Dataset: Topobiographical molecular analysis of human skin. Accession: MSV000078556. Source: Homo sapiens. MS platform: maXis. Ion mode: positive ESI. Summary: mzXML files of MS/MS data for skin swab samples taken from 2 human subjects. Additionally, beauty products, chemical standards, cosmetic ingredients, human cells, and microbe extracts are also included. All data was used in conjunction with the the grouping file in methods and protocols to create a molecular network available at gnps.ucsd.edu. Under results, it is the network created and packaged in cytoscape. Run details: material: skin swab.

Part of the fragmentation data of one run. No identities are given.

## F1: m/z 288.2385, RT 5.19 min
**top (over 70%)** 106.085
**high (30 to 70%)** 227.198
**mid (10 to 30%)** 228.199
**low (up to 10%)** 270.241, 271.242, 107.088, 183.171, 88.072, 191.102, 113.060

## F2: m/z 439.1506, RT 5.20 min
**top (over 70%)** 437.187, 281.219
**high (30 to 70%)** 101.067, 120.094, 150.139, 223.144, 313.095, 351.689, 291.114, 334.133

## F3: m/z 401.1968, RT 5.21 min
**top (over 70%)** 201.111
**high (30 to 70%)** 273.169
**mid (10 to 30%)** 111.041, 202.112, 255.161, 129.054, 183.101, 101.059
**low (up to 10%)** 274.170, 163.072

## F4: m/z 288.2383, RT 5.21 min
**top (over 70%)** 106.085
**high (30 to 70%)** 227.198
**mid (10 to 30%)** 270.239, 107.088
**low (up to 10%)** 201.109, 228.202, 120.958, 119.085, 119.926, 176.068

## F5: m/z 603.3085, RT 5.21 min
**top (over 70%)** 365.132
**high (30 to 70%)** 415.229, 397.218, 366.138, 227.126
**mid (10 to 30%)** 567.313, 568.313, 585.321, 417.239, 262.114

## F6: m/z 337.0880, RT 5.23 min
**top (over 70%)** 335.216
**mid (10 to 30%)** 335.183
**low (up to 10%)** 229.081, 237.162, 243.098, 160.051, 227.049, 186.056, 270.119, 203.114

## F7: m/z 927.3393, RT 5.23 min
**top (over 70%)** 923.016
**high (30 to 70%)** 924.016, 567.250
**mid (10 to 30%)** 508.231, 247.150, 627.273, 365.205, 688.300, 221.128, 790.988

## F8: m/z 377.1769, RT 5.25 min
**top (over 70%)** 177.089
**high (30 to 70%)** 105.032
**mid (10 to 30%)** 178.091, 111.044, 255.160, 201.110
**low (up to 10%)** 151.094, 183.098, 195.096, 129.054

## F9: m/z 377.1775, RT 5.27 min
**top (over 70%)** 177.089
**high (30 to 70%)** 105.032
**mid (10 to 30%)** 111.040, 191.173, 178.096, 165.090
**low (up to 10%)** 201.109, 255.155, 123.044, 183.099

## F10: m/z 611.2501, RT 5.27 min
**top (over 70%)** 414.179
**high (30 to 70%)** 414.680
**mid (10 to 30%)** 177.089, 415.181, 275.079, 379.103
**low (up to 10%)** 345.096, 403.137, 361.094, 257.065

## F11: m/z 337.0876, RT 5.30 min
**top (over 70%)** 335.219
**mid (10 to 30%)** 217.147, 156.010, 335.295, 119.083, 171.112, 191.071
**low (up to 10%)** 240.082, 163.119, 189.122

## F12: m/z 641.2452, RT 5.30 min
**top (over 70%)** 119.081, 117.067, 340.064, 161.097, 105.032, 129.066
**high (30 to 70%)** 157.101, 133.102, 509.747, 223.064

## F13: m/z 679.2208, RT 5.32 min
**top (over 70%)** 365.133, 337.103
**high (30 to 70%)** 366.137
**mid (10 to 30%)** 338.105
**low (up to 10%)** 106.034, 677.406, 496.140, 676.497, 365.237, 573.308

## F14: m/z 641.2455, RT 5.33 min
**top (over 70%)** 129.071, 157.085, 199.145, 337.099, 365.132
**high (30 to 70%)** 160.983, 397.219, 493.107, 173.115, 438.290

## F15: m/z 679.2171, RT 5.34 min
**top (over 70%)** 365.133
**high (30 to 70%)** 337.103
**mid (10 to 30%)** 366.136, 338.109, 339.107
**low (up to 10%)** 367.144, 261.110, 367.202, 677.401, 191.115

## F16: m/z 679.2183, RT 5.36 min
**top (over 70%)** 365.134
**high (30 to 70%)** 337.103
**mid (10 to 30%)** 366.136, 338.107
**low (up to 10%)** 149.057, 367.146, 522.251, 215.022, 344.150, 365.221

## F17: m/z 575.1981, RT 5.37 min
**top (over 70%)** 337.103
**high (30 to 70%)** 261.107
**mid (10 to 30%)** 338.104, 555.302
**low (up to 10%)** 149.059, 262.110, 105.033, 227.129, 109.102, 245.133

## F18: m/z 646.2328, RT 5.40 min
**top (over 70%)** 337.103
**high (30 to 70%)** 149.058
**mid (10 to 30%)** 315.121, 105.032
**low (up to 10%)** 150.062, 332.148, 316.124, 106.035, 151.061, 333.154

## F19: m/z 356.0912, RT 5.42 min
**top (over 70%)** 149.059
**mid (10 to 30%)** 105.031
**low (up to 10%)** 354.077, 215.021, 111.113, 249.042, 114.951, 178.999, 353.276, 109.060

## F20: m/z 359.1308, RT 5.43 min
**top (over 70%)** 149.058, 163.073
**high (30 to 70%)** 105.032
**mid (10 to 30%)** 164.077, 150.064
**low (up to 10%)** 263.084, 317.125, 106.035, 357.105, 135.116

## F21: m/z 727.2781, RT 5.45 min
**top (over 70%)** 411.232, 337.105, 434.071, 105.067, 225.163
**high (30 to 70%)** 416.075, 647.323, 143.084, 149.065, 95.084

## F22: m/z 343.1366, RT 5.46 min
**top (over 70%)** 163.073, 105.031
**mid (10 to 30%)** 164.077, 106.039, 340.252
**low (up to 10%)** 240.229, 149.054, 341.256, 254.275, 309.235

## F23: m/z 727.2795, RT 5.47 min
**top (over 70%)** 337.103
**high (30 to 70%)** 225.155, 159.114, 693.399, 117.068, 346.205, 365.125, 129.066, 155.085, 573.227

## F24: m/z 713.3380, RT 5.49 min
**top (over 70%)** 441.208
**high (30 to 70%)** 129.053, 495.256, 111.040, 474.269, 201.110, 603.326, 273.168
**mid (10 to 30%)** 337.101, 401.224

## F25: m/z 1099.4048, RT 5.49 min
**top (over 70%)** 919.396, 979.409, 739.330, 860.370, 417.240
**high (30 to 70%)** 1097.441, 799.347, 559.260, 619.291, 117.067

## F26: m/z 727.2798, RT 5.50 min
**top (over 70%)** 225.163
**high (30 to 70%)** 95.084, 257.068, 169.098, 183.112, 647.312, 273.169, 285.175, 437.258, 226.173

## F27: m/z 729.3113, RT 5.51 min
**top (over 70%)** 727.311, 337.100
**high (30 to 70%)** 434.078, 206.097, 416.053, 470.041, 551.232, 396.657
**mid (10 to 30%)** 526.077, 343.162

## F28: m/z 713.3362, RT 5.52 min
**top (over 70%)** 111.043, 273.164, 441.208
**high (30 to 70%)** 495.249, 201.106, 442.210, 474.271
**mid (10 to 30%)** 101.058, 129.053, 637.531

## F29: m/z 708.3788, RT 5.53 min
**top (over 70%)** 365.132, 273.167
**high (30 to 70%)** 673.376, 401.213, 473.270, 201.110, 674.383, 601.319
**mid (10 to 30%)** 111.042, 366.137

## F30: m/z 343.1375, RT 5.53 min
**top (over 70%)** 163.074
**high (30 to 70%)** 105.031
**mid (10 to 30%)** 164.077, 327.075, 291.193
**low (up to 10%)** 193.117, 251.241, 152.055, 287.077, 328.095
